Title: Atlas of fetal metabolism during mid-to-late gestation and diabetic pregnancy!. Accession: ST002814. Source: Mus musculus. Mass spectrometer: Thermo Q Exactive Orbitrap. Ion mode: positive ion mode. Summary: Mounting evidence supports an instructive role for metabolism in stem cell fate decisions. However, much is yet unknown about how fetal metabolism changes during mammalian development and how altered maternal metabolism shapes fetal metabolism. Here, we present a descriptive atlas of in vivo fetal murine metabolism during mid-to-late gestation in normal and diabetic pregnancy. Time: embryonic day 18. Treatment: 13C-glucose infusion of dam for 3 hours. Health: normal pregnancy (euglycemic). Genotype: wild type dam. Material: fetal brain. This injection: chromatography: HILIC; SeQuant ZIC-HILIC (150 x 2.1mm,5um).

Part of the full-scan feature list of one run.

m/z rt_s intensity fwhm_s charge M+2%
229.191 115 1.1e6 12 - -
190.144 115 7.3e5 12 - -
170.154 115 3.9e5 36 - -
300.201 115 3.6e5 12 - -
188.164 115 2.4e5 12 - -
192.159 118 1.0e8 12 1 -
174.149 118 1.8e6 15 1 -
215.175 118 5.2e5 12 - -
302.196 118 4.8e5 9 - -
88.075 118 3.8e5 12 - -
256.175 118 3.4e5 9 - -
231.170 118 2.3e5 9 - -
239.148 118 2.1e5 9 - -
201.159 121 2.8e7 12 1 -
184.133 121 2.0e6 12 1 -
256.130 121 1.7e6 12 - -
247.166 121 1.6e6 12 1 -
239.139 121 6.8e5 15 1 -
160.133 121 6.3e5 9 - -
156.138 121 5.4e5 12 - -
195.123 121 3.8e5 12 - -
223.141 121 3.8e5 9 - -
202.144 121 3.6e5 12 - -
192.232 121 2.5e5 12 - -
138.128 121 2.4e5 9 - -
216.159 121 2.0e5 9 - -
310.221 121 2.0e5 9 - -
342.311 125 3.4e5 64 - -
114.092 125 3.0e5 28 - -
385.342 128 6.3e5 28 1 -
313.321 128 4.7e5 40 1 -
282.223 128 2.3e5 13 - -
198.052 131 1.9e6 22 1 -
181.026 131 1.1e6 22 1 -
190.107 131 3.3e5 304 1 -
222.052 134 2.5e5 22 - -
192.069 134 2.0e5 48 - -
298.096 140 1.6e6 32 1 4
188.128 144 2.1e5 54 - -
123.055 153 5.2e6 26 1 -
246.170 153 3.7e5 49 1 -
148.043 156 3.0e5 39 - -
153.066 159 1.6e6 32 1 -
250.093 163 2.0e5 33 1 -
234.077 169 8.2e5 203 - -
146.027 169 4.1e5 43 1 5
232.154 179 2.2e6 49 1 21
283.103 189 2.2e5 40 1 -
268.103 206 1.3e6 42 1 2
220.082 206 1.9e5 23 1 -
220.118 209 2.0e7 49 1 1
242.099 209 1.8e6 42 1 1
134.027 209 7.1e5 36 1 -
323.181 212 3.4e5 52 1 -
202.107 212 3.1e5 52 1 -
258.108 212 2.2e5 36 1 -
136.062 222 1.4e6 32 1 -
132.065 225 4.9e5 45 1 -
218.138 228 4.7e5 45 1 9
168.032 228 2.8e5 32 1 7
114.066 231 4.7e6 32 1 -
166.073 231 7.9e5 38 1 -
141.066 235 1.3e6 19 1 -
158.117 238 9.2e5 38 1 -
229.154 238 2.2e5 48 1 -
166.086 241 2.4e7 25 1 -
120.081 241 2.6e6 25 1 -
226.082 241 5.1e5 32 1 -
241.154 241 4.8e5 121 1 -
377.173 241 4.3e5 25 1 4
298.114 244 3.7e5 39 1 4
166.142 247 2.5e5 22 1 -
137.081 254 9.2e5 26 1 -
88.076 254 6.6e5 16 1 -
154.107 254 3.3e5 26 1 -
138.049 254 2.5e5 10 - -
302.124 257 5.4e5 20 1 -
240.109 260 4.0e5 36 1 -
137.046 263 6.5e6 26 1 -
228.097 263 5.8e5 33 1 -
112.051 263 4.9e5 36 1 -
343.189 263 3.5e5 48 1 -
132.086 263 2.9e5 45 1 -
262.164 263 2.8e5 42 1 -
132.102 267 2.4e7 45 1 -
144.102 267 2.2e6 32 1 -
133.105 267 1.8e6 45 1 -
268.140 267 1.6e6 29 1 1
86.097 267 8.2e5 45 1 -
217.068 267 2.9e5 32 1 -
209.092 270 6.9e5 26 1 -
159.028 270 4.3e5 32 1 -
132.062 270 2.6e5 45 1 -
204.092 270 2.1e5 35 - -
162.076 273 2.1e6 29 1 15
132.141 273 2.6e5 26 - -
76.076 273 2.2e5 29 - -
204.199 273 2.0e5 32 1 15
204.123 276 2.5e7 32 1 16
121.072 280 4.6e6 25 1 -
